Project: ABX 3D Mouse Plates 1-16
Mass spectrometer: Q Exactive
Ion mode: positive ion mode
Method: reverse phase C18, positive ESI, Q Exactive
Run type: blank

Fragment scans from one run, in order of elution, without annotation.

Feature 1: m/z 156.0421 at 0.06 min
strong (>30%): 156.0422
medium (5-30%): 113.9638 72.9374 74.0967 132.9583 130.0632 150.9688 131.9745 90.9477
weak (<5%): 111.9847 70.9583 88.9685 142.9671 108.9583 53.9395 137.9640

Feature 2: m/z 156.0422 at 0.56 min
strong (>30%): 156.0423
medium (5-30%): 72.9374 74.0968 113.9639 150.9690 131.9745 130.0631 132.9584 90.9479 70.9582
weak (<5%): 111.9845 115.9644 108.9585 90.0077 73.9563 119.9523 82.0759 51.9225

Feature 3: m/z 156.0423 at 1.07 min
strong (>30%): 156.0424
medium (5-30%): 113.9638 74.0968 72.9375 130.0633 150.9692 132.9584 131.9743 90.9478
weak (<5%): 70.9581 111.9847 108.9581 126.9305 112.0526 76.1026 81.0883

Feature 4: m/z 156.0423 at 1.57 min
strong (>30%): 156.0423
medium (5-30%): 74.0968 72.9375 113.9638 150.9692 131.9745 130.0632 132.9582 70.9581 90.9479
weak (<5%): 111.9846 88.9686 96.9687

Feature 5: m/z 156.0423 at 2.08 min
strong (>30%): 156.0423 113.9639 72.9375
medium (5-30%): 131.9745 90.9478 74.0966 130.0632 150.9689
weak (<5%): 115.9638 132.9586 108.9585 133.9748

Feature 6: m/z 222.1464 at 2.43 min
strong (>30%): 222.1467
medium (5-30%): 84.9597 58.0657 163.0395 178.1227 66.0874

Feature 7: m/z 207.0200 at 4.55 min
strong (>30%): 115.9641 133.9748
medium (5-30%): 184.0018
weak (<5%): 116.9719 116.0528 165.9913

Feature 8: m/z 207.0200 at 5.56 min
strong (>30%): 115.9642 133.9747
medium (5-30%): 184.0020
weak (<5%): 116.9722

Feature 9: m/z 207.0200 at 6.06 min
strong (>30%): 115.9641 133.9747
medium (5-30%): 184.0022 165.9910 116.9720

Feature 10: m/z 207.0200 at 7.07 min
strong (>30%): 115.9642 133.9747
medium (5-30%): 184.0018 84.9598
weak (<5%): 116.9722

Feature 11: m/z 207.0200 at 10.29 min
strong (>30%): 115.9641 133.9748
medium (5-30%): 116.0528 184.0020 116.9720 165.9913
weak (<5%): 156.9904

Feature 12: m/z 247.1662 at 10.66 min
strong (>30%): 124.0870
medium (5-30%): 226.8935 208.8826

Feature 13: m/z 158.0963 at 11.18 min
strong (>30%): 158.0966 90.9767
medium (5-30%): 58.0656
weak (<5%): 102.0912 117.9597 135.9704

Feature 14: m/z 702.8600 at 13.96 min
strong (>30%): 226.9520 158.9646 90.9767
medium (5-30%): 179.9229 84.9315

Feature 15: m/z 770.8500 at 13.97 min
strong (>30%): 226.9516 158.9645 90.9768
medium (5-30%): 362.9266 640.4321 477.9829 199.2570 286.6951

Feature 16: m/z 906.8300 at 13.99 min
strong (>30%): 226.9513 158.9644 90.9768
medium (5-30%): 362.9285 898.3434 460.1094 59.0397

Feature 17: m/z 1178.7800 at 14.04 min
strong (>30%): 226.9520 90.9767 158.9647
medium (5-30%): 268.1330 91.9254 305.8505 221.1665 422.4258 209.2356 290.0718 164.1892 191.9857 70.9651

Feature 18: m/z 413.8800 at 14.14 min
strong (>30%): 90.9767 158.9647 64.9778
medium (5-30%): 306.2877 300.8279 304.8299 127.9159 218.2030 173.1191 130.0477

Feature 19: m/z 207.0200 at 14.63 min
strong (>30%): 115.9642 133.9748
medium (5-30%): 184.0017 165.9911 116.9720
weak (<5%): 156.9907
